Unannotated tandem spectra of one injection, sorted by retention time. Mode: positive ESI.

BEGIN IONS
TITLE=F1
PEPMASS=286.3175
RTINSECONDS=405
71.074 37
90.974 32
97.103 34
100.079 41
131.006 27
140.922 31
146.112 31
147.030 41
158.129 39
161.096 43
162.042 31
177.008 29
187.150 33
190.211 27
201.013 37
203.021 28
205.125 33
211.811 29
216.198 29
216.974 26
231.113 31
240.228 33
243.141 36
247.132 27
249.135 29
266.147 100
268.257 30
268.727 33
269.206 29
269.301 26
271.199 29
275.146 34
283.253 31
284.262 27
284.301 71
284.327 66
END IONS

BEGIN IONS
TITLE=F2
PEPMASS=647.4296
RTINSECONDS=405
109.066 62
121.098 61
166.072 55
167.976 78
181.101 59
185.992 62
189.125 55
201.039 72
212.916 64
226.944 81
241.084 62
248.959 61
249.157 84
312.793 64
321.958 56
394.208 77
401.217 59
430.894 67
431.862 58
443.222 62
467.350 97
468.349 100
493.138 58
515.333 81
519.185 67
523.825 72
553.264 64
555.377 64
572.147 69
581.818 75
599.310 61
622.253 56
625.175 61
644.237 66
645.360 69
645.419 56
END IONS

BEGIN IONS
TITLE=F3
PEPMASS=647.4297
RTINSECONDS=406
160.088 100
177.093 71
187.109 72
203.054 82
212.156 71
225.164 72
227.956 72
232.118 67
300.199 67
319.189 85
323.148 82
330.328 67
333.203 66
344.231 69
353.239 77
387.246 75
394.177 85
397.174 66
403.241 72
419.222 71
423.376 90
445.130 97
493.703 72
516.318 71
525.329 89
549.339 84
581.861 79
584.369 74
588.089 72
595.283 98
602.286 87
633.443 82
641.876 71
644.318 79
644.366 72
644.404 66
END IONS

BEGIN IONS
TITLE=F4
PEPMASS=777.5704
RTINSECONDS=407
147.119 72
195.067 46
198.103 43
201.156 48
219.134 44
226.944 48
228.931 61
288.922 55
291.138 48
300.899 40
311.257 42
313.281 57
337.276 41
361.243 38
377.223 43
429.186 44
468.497 41
495.294 74
497.315 100
498.289 97
499.312 76
521.305 100
522.310 57
523.316 45
535.200 44
547.345 40
578.228 40
595.356 46
597.231 47
598.346 46
660.810 44
683.100 62
685.959 39
736.412 39
END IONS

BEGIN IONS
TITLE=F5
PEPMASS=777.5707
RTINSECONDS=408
109.066 67
127.043 49
165.122 45
204.145 48
226.948 89
243.088 61
253.128 48
279.125 52
301.072 74
317.201 45
319.182 44
319.225 50
355.288 57
380.357 50
412.218 48
424.134 45
478.157 50
493.323 46
495.283 46
495.320 90
497.306 84
498.322 57
520.147 54
521.301 48
523.335 100
555.673 46
558.299 50
577.223 63
600.636 56
679.734 45
698.741 44
704.904 70
712.470 60
768.080 65
770.105 44
775.555 46
END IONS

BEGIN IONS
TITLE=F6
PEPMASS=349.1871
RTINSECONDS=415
101.049 20
170.955 20
176.101 19
194.836 21
204.006 18
206.101 19
211.058 18
215.099 26
219.134 52
220.138 18
221.111 36
221.148 24
235.157 18
241.195 23
245.043 22
249.147 21
260.183 22
261.143 72
263.174 24
264.156 45
270.125 18
270.315 100
271.317 25
272.120 26
272.301 20
301.103 24
301.170 47
302.192 30
309.738 20
311.155 19
330.661 19
331.168 18
331.255 24
340.155 18
347.180 42
347.218 61
END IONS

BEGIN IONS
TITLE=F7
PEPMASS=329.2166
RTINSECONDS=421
119.089 50
137.128 38
143.087 41
144.019 43
149.018 39
149.090 39
158.995 78
177.010 38
180.116 56
185.170 39
187.217 40
201.091 39
207.113 42
219.208 67
231.140 43
237.004 51
237.219 100
255.235 64
270.324 38
271.933 43
272.925 51
283.259 43
286.165 43
286.306 90
287.171 42
288.965 40
299.258 51
306.166 45
308.674 79
311.256 68
313.282 50
317.665 39
326.379 39
327.143 65
327.193 55
327.254 54
END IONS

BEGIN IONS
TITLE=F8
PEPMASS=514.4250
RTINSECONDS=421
144.106 52
183.118 24
219.895 25
236.147 100
236.199 30
236.937 33
237.151 23
265.266 24
268.280 26
270.134 25
285.185 26
316.156 33
321.133 42
339.282 25
341.302 28
342.309 24
430.836 29
440.807 26
457.270 30
495.389 24
496.399 34
497.399 27
511.403 21
512.346 22
512.869 25
END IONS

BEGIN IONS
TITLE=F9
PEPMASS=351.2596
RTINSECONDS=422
138.972 8
141.090 7
146.112 5
185.040 6
195.952 7
232.931 6
237.218 5
241.013 6
261.211 6
270.308 7
271.900 7
275.172 6
282.907 12
293.144 6
293.209 6
294.133 7
294.191 6
294.676 6
295.168 7
295.274 6
303.162 14
304.906 6
319.160 7
321.251 10
324.207 7
327.181 6
332.182 6
342.191 6
349.178 100
349.223 8
349.337 6
END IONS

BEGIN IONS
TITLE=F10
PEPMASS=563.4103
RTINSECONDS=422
97.105 9
139.080 6
170.105 6
183.171 6
196.141 7
199.095 7
200.150 6
214.941 8
215.094 8
225.024 10
226.947 8
228.217 9
235.108 8
261.150 6
288.916 10
310.734 8
329.197 6
338.300 6
342.235 9
349.181 8
364.104 6
364.207 7
365.325 6
382.202 6
383.331 100
384.331 24
385.339 10
401.335 19
431.253 6
493.331 7
495.238 7
535.305 7
542.976 8
561.282 6
561.335 8
561.391 15
END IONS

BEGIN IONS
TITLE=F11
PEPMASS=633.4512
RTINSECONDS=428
105.069 16
107.053 19
109.101 15
135.075 18
151.107 19
175.080 16
175.146 18
185.048 15
195.050 22
228.103 21
241.162 20
249.163 17
285.141 16
289.259 16
303.175 17
305.205 17
309.203 17
335.123 17
351.255 18
371.981 15
382.276 17
395.363 16
417.744 23
424.909 16
439.158 15
441.234 16
441.321 15
486.754 17
515.279 22
545.298 17
573.247 24
600.055 25
630.409 20
630.796 19
630.919 27
631.412 100
END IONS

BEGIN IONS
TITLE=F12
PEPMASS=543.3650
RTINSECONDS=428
147.114 56
170.918 59
199.157 51
214.979 55
238.118 56
265.192 72
273.254 72
281.951 49
283.229 66
289.137 55
312.248 56
320.192 49
347.183 52
371.305 62
381.315 56
411.943 49
414.820 62
435.729 79
460.259 62
467.313 63
473.148 58
489.318 49
489.987 82
497.269 52
498.491 70
501.338 51
508.000 56
510.492 59
519.502 49
527.278 49
537.657 51
540.283 39
541.128 55
541.340 100
541.633 58
541.835 79
END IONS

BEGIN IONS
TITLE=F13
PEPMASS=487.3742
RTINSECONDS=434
119.083 20
157.097 19
161.056 22
165.127 21
167.035 22
214.134 22
226.947 23
233.105 19
263.121 19
272.935 20
311.151 22
318.169 19
324.942 19
335.189 26
337.188 21
339.245 19
364.233 28
393.304 23
402.166 19
407.311 19
409.966 21
410.257 21
411.362 19
420.759 25
424.183 19
433.153 20
441.204 19
444.156 23
449.218 26
466.242 19
468.380 20
471.305 21
474.252 20
481.129 20
485.322 100
485.874 22
END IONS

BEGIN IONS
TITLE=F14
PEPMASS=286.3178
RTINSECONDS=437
58.979 7
121.098 6
173.132 7
199.034 7
204.148 8
208.097 5
217.045 5
217.115 5
220.932 10
241.174 7
243.190 9
245.090 8
246.900 5
268.295 6
269.121 7
269.302 6
271.048 6
271.835 6
284.295 8
284.330 100
END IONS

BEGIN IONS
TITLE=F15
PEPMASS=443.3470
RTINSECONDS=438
107.088 60
133.100 54
135.135 65
157.043 57
173.132 66
175.149 71
199.110 54
204.188 65
216.918 62
221.186 51
226.947 57
227.175 53
229.159 62
241.069 78
268.192 60
285.215 57
288.096 57
297.165 59
301.248 71
307.906 53
325.230 73
325.258 57
331.302 68
344.175 51
355.258 71
396.273 53
401.246 49
403.133 62
425.312 56
425.348 82
426.324 76
426.374 100
427.225 65
435.816 91
441.192 54
441.309 65
END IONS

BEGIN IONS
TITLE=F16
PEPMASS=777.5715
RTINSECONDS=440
121.065 27
149.142 27
162.075 22
171.121 22
219.178 28
235.127 22
239.234 36
313.270 22
318.184 23
337.275 23
381.273 22
389.198 26
411.273 24
465.280 25
475.319 22
493.252 27
496.305 26
497.307 100
498.315 57
501.347 21
511.189 25
521.306 35
521.650 27
521.818 24
522.307 33
523.323 38
524.294 24
547.260 25
577.859 21
641.936 23
696.462 21
697.456 23
711.587 23
729.375 23
735.359 23
776.069 24
END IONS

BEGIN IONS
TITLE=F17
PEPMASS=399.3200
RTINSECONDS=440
117.068 53
127.034 55
130.996 64
136.083 49
140.964 56
144.103 53
147.073 51
147.114 54
155.205 94
163.108 56
174.010 67
178.959 49
203.024 56
236.774 56
239.230 59
263.875 53
273.076 50
280.156 75
282.185 55
289.164 47
291.162 59
295.188 51
296.188 56
311.116 54
319.192 100
320.193 62
321.189 56
323.194 56
324.208 64
330.158 66
337.210 89
341.203 56
355.175 82
383.339 55
397.255 84
397.759 69
END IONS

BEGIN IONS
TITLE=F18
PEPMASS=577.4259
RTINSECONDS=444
107.090 3
109.099 3
117.066 3
141.106 2
147.120 5
159.117 3
163.108 3
166.216 3
167.048 2
205.775 2
226.783 3
271.216 3
272.101 3
288.922 3
317.152 3
323.030 3
351.036 3
379.334 3
397.345 100
398.346 33
399.351 4
400.178 2
415.352 12
416.364 4
431.247 2
453.122 3
473.009 2
481.129 3
487.770 2
496.289 2
507.179 2
537.256 3
540.337 3
574.339 2
575.410 20
575.509 5
END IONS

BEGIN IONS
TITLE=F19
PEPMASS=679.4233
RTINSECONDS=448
117.998 44
133.080 41
167.072 56
181.157 61
189.162 48
235.130 41
236.138 41
251.146 42
272.002 46
288.921 56
291.253 66
297.172 50
305.094 41
311.264 42
312.262 52
328.245 49
337.236 64
341.129 41
349.238 44
355.108 38
364.234 55
370.244 46
379.721 62
383.207 47
396.381 45
401.262 38
421.164 41
431.085 45
471.785 49
495.296 69
496.400 47
497.301 39
543.362 43
646.341 41
663.391 42
677.396 100
END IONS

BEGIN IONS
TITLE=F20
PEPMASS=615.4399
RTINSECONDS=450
117.068 81
133.103 74
156.034 85
157.010 68
162.943 74
173.129 79
203.051 91
203.075 72
213.148 72
326.106 70
335.214 68
341.275 92
363.341 87
395.260 72
395.368 72
411.350 81
493.354 96
539.168 64
544.276 79
583.407 77
594.399 74
612.927 75
613.361 100
613.401 79
613.467 66
END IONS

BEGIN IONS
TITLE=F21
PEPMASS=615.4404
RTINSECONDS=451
97.107 41
134.897 36
135.114 37
144.103 37
147.076 36
149.090 36
156.089 34
184.126 37
199.147 33
201.004 34
218.916 41
250.141 37
256.893 39
273.181 37
274.163 37
276.209 47
290.299 38
314.163 36
350.826 38
378.097 37
395.364 100
397.237 41
400.213 35
461.339 36
504.547 42
528.073 47
543.343 40
548.858 44
549.175 41
557.160 37
570.805 36
584.263 36
599.241 35
599.870 42
612.930 37
613.385 36
END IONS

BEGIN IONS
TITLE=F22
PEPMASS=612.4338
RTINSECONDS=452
124.075 62
157.987 69
158.994 93
181.127 76
199.143 71
229.192 86
234.136 71
268.133 76
269.115 64
286.167 78
297.254 78
304.125 85
310.232 60
311.264 71
313.159 69
336.925 81
337.104 72
395.369 69
395.410 83
396.377 86
413.392 79
435.114 62
473.255 91
515.454 86
531.169 72
541.277 78
543.352 83
545.320 71
549.255 66
564.324 85
585.606 93
594.350 76
609.378 100
610.287 64
610.321 78
END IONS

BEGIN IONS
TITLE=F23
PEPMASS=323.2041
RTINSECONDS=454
109.103 80
199.053 52
201.891 78
225.125 59
249.141 54
266.142 57
277.146 65
277.912 75
286.201 75
307.096 57
321.129 57
321.155 70
321.232 100
END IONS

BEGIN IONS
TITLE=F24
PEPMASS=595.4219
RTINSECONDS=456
109.107 4
123.117 4
124.852 4
133.100 4
136.116 5
137.130 4
161.129 4
198.083 5
229.129 5
247.244 4
255.212 5
262.122 4
265.030 4
301.207 4
308.189 5
311.261 11
313.270 42
314.274 16
315.163 4
317.177 100
318.180 17
323.189 8
324.191 4
335.187 25
336.208 5
337.192 6
337.271 21
338.279 9
339.286 7
340.288 6
418.378 4
491.195 4
575.498 14
576.501 20
593.354 5
593.506 9
END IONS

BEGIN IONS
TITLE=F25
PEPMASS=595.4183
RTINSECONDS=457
162.864 8
163.154 9
179.175 8
207.170 7
210.125 9
257.247 7
264.234 7
271.139 7
284.329 7
287.303 8
299.120 7
309.171 7
311.259 20
313.208 7
313.272 100
313.325 8
314.277 13
317.177 43
321.187 12
324.900 7
331.283 10
335.190 39
337.273 26
337.331 7
338.274 9
339.287 29
340.288 7
358.220 8
371.183 7
459.177 7
488.825 9
549.357 7
575.500 16
576.507 13
577.505 11
592.352 7
END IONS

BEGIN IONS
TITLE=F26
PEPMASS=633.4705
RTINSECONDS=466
95.037 27
151.129 31
163.108 38
167.138 31
177.116 26
232.929 41
233.151 33
245.099 31
251.156 32
253.153 28
255.244 29
261.253 33
264.933 26
307.198 31
353.306 28
354.298 26
362.928 26
371.160 33
393.261 30
417.256 30
428.255 29
453.733 26
455.375 39
483.209 29
499.829 28
519.661 30
563.346 28
567.828 29
595.399 29
629.385 34
630.404 41
631.410 100
END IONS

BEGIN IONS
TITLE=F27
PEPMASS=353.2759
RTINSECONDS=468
71.955 53
121.063 52
127.146 51
130.997 48
133.098 51
158.992 47
177.164 53
181.101 83
190.143 57
202.171 52
214.913 49
216.919 47
237.087 81
255.203 47
257.063 57
258.901 53
277.176 48
278.184 69
285.165 49
288.923 45
291.182 49
307.184 59
312.867 57
313.297 47
313.730 55
318.315 51
324.197 64
335.287 51
337.178 63
341.198 52
342.707 77
347.243 55
350.264 61
350.757 72
351.162 49
351.264 100
END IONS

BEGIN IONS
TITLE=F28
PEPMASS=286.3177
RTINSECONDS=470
145.101 56
151.119 46
167.066 57
193.181 41
206.993 57
220.935 100
227.968 59
241.053 53
243.140 45
259.150 41
265.899 53
268.293 63
284.330 46
END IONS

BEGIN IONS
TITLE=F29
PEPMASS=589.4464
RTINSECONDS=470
93.069 6
95.086 6
107.084 12
135.119 7
157.097 7
163.144 6
165.168 6
171.098 10
174.139 6
176.146 7
181.118 8
207.170 6
225.170 6
231.098 5
243.174 7
253.184 6
254.202 6
263.232 7
264.088 8
265.134 6
271.212 6
278.181 7
295.151 6
311.102 6
311.255 10
313.271 15
314.280 6
337.271 27
393.361 6
411.360 100
412.365 29
429.370 10
430.376 6
496.355 6
565.388 6
575.501 11
END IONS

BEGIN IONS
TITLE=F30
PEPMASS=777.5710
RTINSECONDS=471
113.133 16
122.097 22
163.116 13
185.041 19
226.954 13
229.151 17
233.126 16
243.083 14
263.235 19
265.244 14
287.199 15
291.151 15
311.256 38
313.271 27
319.125 15
327.185 17
352.656 14
356.903 17
373.141 14
377.161 14
383.086 17
447.312 15
465.319 20
482.191 16
495.295 42
496.301 22
497.308 100
498.315 49
499.312 20
521.307 73
522.319 14
523.326 18
524.327 26
571.614 15
775.051 16
775.560 26
END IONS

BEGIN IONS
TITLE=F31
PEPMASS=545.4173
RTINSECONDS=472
154.134 32
158.964 37
179.100 41
255.164 32
258.254 30
282.905 30
305.903 32
354.253 39
362.209 38
364.697 46
374.172 41
456.446 41
462.850 47
465.339 35
469.049 34
469.752 44
474.279 40
503.368 30
507.332 30
508.669 34
511.266 31
511.613 34
522.833 34
525.320 34
525.380 37
532.630 37
543.352 100
543.385 45
END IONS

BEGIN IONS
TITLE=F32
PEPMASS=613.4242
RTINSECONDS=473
127.040 97
135.080 81
148.118 66
158.964 93
165.089 72
166.989 67
201.168 78
203.050 86
216.980 64
219.137 66
239.089 60
258.120 90
280.310 72
303.275 62
311.120 67
313.276 72
314.277 67
351.233 62
371.125 69
413.383 66
421.237 84
431.390 69
455.370 90
511.361 60
527.343 66
595.360 62
597.392 90
598.662 100
611.365 60
611.416 86
END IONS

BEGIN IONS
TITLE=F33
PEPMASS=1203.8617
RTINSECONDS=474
203.049 7
351.200 6
374.707 8
411.363 5
412.356 7
415.007 7
424.117 6
466.561 7
471.141 6
472.391 6
482.129 6
497.372 7
575.508 7
598.847 6
599.364 6
608.386 7
610.912 7
613.406 100
613.522 15
614.407 70
615.423 14
615.554 6
616.404 5
617.391 11
618.971 8
631.409 6
631.461 6
707.390 6
777.545 7
795.169 6
867.670 5
906.105 6
918.693 6
959.583 7
1201.815 7
END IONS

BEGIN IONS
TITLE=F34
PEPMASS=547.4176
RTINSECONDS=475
139.113 7
159.007 6
175.133 7
237.217 7
255.171 6
255.867 9
272.938 7
282.199 7
293.177 100
294.182 18
297.155 6
297.179 6
303.120 7
311.188 71
312.190 22
329.198 29
334.197 5
345.176 8
367.153 6
371.164 6
401.213 6
417.227 6
451.290 6
461.250 6
479.358 7
481.264 6
486.346 6
489.256 6
518.228 7
544.346 6
545.366 15
END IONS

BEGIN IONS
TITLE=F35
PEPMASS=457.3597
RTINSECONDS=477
83.996 20
116.105 23
147.117 22
157.100 19
165.089 19
185.129 20
189.161 25
199.065 25
223.109 26
226.942 25
245.225 35
252.119 25
264.185 20
280.313 22
295.194 100
299.203 20
313.209 29
315.212 23
325.284 18
331.208 34
357.241 23
360.718 19
367.298 19
369.229 32
415.195 29
415.236 53
415.348 20
418.700 22
419.246 21
425.323 20
425.385 21
434.268 28
436.319 19
440.323 20
454.482 20
455.307 19
END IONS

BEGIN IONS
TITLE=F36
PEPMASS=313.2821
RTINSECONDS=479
95.094 29
97.062 25
125.132 25
149.027 32
163.105 29
234.151 36
239.232 77
243.208 27
251.124 23
255.126 28
257.245 100
259.246 23
262.870 28
284.117 24
287.168 27
293.171 34
295.199 31
299.189 24
311.187 23
311.254 20
END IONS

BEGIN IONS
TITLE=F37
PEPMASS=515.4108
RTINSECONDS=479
112.029 24
131.003 9
149.018 7
167.110 8
185.054 5
223.045 23
227.040 5
231.143 31
239.169 5
239.236 7
240.152 5
247.003 5
295.028 5
295.194 30
295.268 5
296.185 5
297.185 6
299.200 6
307.825 5
313.204 19
314.211 10
316.036 5
350.257 100
350.758 67
350.804 5
351.261 18
351.764 5
352.249 9
360.268 5
370.769 6
387.240 11
389.257 6
402.869 5
405.258 8
435.197 6
452.242 5
END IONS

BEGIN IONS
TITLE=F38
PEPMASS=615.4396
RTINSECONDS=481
123.121 24
133.100 24
140.148 28
158.954 22
183.215 28
185.035 23
203.053 100
205.056 24
223.201 26
226.945 27
252.178 22
265.134 29
278.005 24
286.304 40
291.236 25
305.230 38
311.238 23
339.293 28
389.249 24
444.190 25
454.356 29
454.742 22
459.294 22
526.570 24
541.230 25
562.411 27
562.902 28
568.843 23
571.799 31
597.868 24
601.538 43
604.387 28
605.395 24
612.397 31
613.332 22
613.402 50
END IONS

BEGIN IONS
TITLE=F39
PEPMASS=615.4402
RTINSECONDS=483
105.067 21
139.045 22
185.130 22
201.041 21
203.053 100
204.108 21
205.059 21
206.141 29
210.123 21
215.184 24
219.175 22
223.123 23
235.090 29
241.078 21
241.199 28
286.188 21
317.325 21
333.237 21
335.171 21
335.244 22
340.052 23
351.293 22
397.372 22
401.253 26
413.217 25
443.197 24
453.275 22
458.331 21
496.334 22
589.557 21
608.833 29
612.418 26
612.906 46
613.321 22
613.416 70
613.903 36
END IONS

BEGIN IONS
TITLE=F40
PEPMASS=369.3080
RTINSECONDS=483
165.130 67
172.044 74
173.129 89
211.042 94
214.915 74
215.181 82
246.900 87
275.271 87
285.162 70
296.072 82
299.191 57
301.120 91
304.268 100
322.958 65
324.036 80
328.692 70
329.071 72
339.224 82
352.316 87
END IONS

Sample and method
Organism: Cyanobacteria
MS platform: maXis
Preparation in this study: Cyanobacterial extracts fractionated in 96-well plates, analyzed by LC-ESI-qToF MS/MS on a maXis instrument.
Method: LC-ESI-qToF MS/MS, maXis
Title: Cyanobacteria
